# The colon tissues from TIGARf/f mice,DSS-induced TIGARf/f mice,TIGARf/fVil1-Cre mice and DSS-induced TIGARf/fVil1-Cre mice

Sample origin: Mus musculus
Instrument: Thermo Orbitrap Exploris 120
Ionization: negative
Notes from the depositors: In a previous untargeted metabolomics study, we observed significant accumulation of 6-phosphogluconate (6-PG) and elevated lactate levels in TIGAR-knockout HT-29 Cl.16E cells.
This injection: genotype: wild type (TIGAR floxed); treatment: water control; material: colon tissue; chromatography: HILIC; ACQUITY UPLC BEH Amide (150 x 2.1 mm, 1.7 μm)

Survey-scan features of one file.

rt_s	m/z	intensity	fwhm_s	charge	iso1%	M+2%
167	442.2911	2.2e5	16	-	-	-
167	209.1547	6.2e5	39	-	-	-
167	794.5386	5.5e5	16	-	-	-
167	792.5283	4.0e5	9	-	-	-
167	771.5270	1.8e5	11	-	-	-
167	202.0623	1.8e5	4	-	-	-
167	90.9554	1.4e5	16	-	-	-
168	743.5228	6.3e5	22	1	41	-
168	900.5937	4.5e5	16	1	42	-
168	767.5209	3.5e5	16	1	51	25
168	796.5478	2.0e5	18	-	-	-
168	786.5339	1.7e5	8	-	-	-
168	242.9203	1.5e5	48	-	-	-
168	180.0310	1.2e5	26	-	-	-
168	244.0727	9.5e5	3	1	12	-
168	804.5741	4.0e5	15	-	-	-
168	751.5473	8.3e5	17	-	-	-
168	766.5107	3.4e5	7	-	-	-
168	322.9727	1.3e5	52	-	-	-
168	875.5361	1.3e5	17	1	84	-
168	831.5402	1.2e5	12	-	-	-
168	788.5461	1.0e6	9	-	-	-
168	793.5347	7.8e5	16	-	-	-
168	498.3546	5.7e5	37	-	-	-
169	741.5061	2.4e5	18	-	-	-
169	736.5281	1.5e5	8	-	-	-
169	189.9236	1.4e5	7	-	-	-
169	174.9322	1.2e5	44	-	-	-
169	240.9249	4.1e5	48	-	-	-
169	253.1445	5.2e5	40	1	17	-
169	238.9688	3.1e5	71	-	-	-
169	87.8407	1.3e5	15	-	-	-
169	167.8368	1.2e5	12	-	-	-
170	80.2798	1.6e5	10	-	-	-
170	789.5498	4.4e5	9	-	-	-
170	872.5645	3.8e5	14	-	-	-
170	804.5171	3.3e5	9	1	55	-
170	795.5459	2.9e5	15	-	-	-
170	203.9052	2.0e5	43	-	-	-
170	269.1396	1.8e5	41	-	-	-
170	832.5467	1.6e5	18	1	49	-
170	257.1395	1.4e5	30	-	-	-
170	773.5395	5.5e5	16	-	-	-
170	720.4972	3.0e5	9	1	67	-
170	777.5485	2.1e5	9	-	-	-
170	708.4977	1.1e5	8	-	-	-
171	173.1183	1.4e5	5	-	-	-
171	71.0139	1.2e5	29	-	-	-
171	776.5474	4.7e5	14	-	-	-
172	243.9679	4.0e5	62	-	-	-
172	170.0459	2.6e5	3	-	-	-
172	763.5349	2.3e5	6	-	-	-
172	112.9993	2.4e5	7	-	-	-
172	237.9739	1.3e5	29	-	-	-
173	218.9222	7.1e5	47	-	-	-
173	793.5783	3.6e5	14	-	-	-
173	765.5311	2.7e5	2	-	-	-
173	196.9798	2.6e5	59	-	-	-
173	409.2737	1.4e5	3	-	-	-
173	398.9583	1.7e5	48	-	-	-
173	778.5721	3.0e5	18	1	43	-
173	804.6133	1.3e5	4	-	-	-
173	113.0245	1.2e5	19	-	-	-
173	769.5376	1.2e5	3	-	-	-
174	850.5962	2.5e5	4	-	-	-
174	85.0295	1.5e5	21	-	-	-
174	87.0087	1.4e5	20	-	-	-
174	762.5332	5.1e5	7	-	-	-
174	219.9559	4.3e5	104	-	-	-
174	276.9363	2.9e5	60	-	-	-
174	393.9623	2.5e5	71	-	-	-
174	483.0909	1.7e5	4	-	-	-
174	752.5577	4.2e5	17	1	43	27
174	745.5217	1.2e5	17	-	-	-
175	490.3058	7.9e5	10	1	25	-
175	219.0074	2.3e5	73	-	-	-
175	569.2650	2.0e5	4	-	-	-
175	611.2755	1.7e5	10	-	-	-
175	552.3401	1.3e5	7	-	-	-
175	200.9452	1.1e5	30	-	-	-
175	727.5478	4.5e5	14	-	-	-
175	765.5262	4.4e5	13	-	-	-
175	565.3218	2.8e5	11	-	-	-
175	537.3412	1.8e5	3	-	-	-
175	381.9431	1.3e5	46	-	-	-
175	451.3282	5.7e5	10	1	31	-
175	572.3108	2.6e5	10	-	-	-
175	533.2533	1.9e5	10	-	-	-
175	280.9319	1.3e5	56	-	-	-
175	806.5315	1.2e5	14	-	-	-
175	218.9992	1.5e5	23	-	-	-
175	212.0751	1.2e5	24	-	-	-
176	824.5806	5.8e5	4	-	-	-
176	241.9732	2.9e5	58	-	-	-
177	391.2857	2.1e5	11	-	-	-
177	157.9169	1.2e5	31	-	-	-
177	220.9205	3.7e5	47	-	-	-
177	892.6067	3.6e5	4	1	51	-
177	231.9785	3.5e5	89	-	-	-
177	890.5917	2.8e5	3	1	56	-
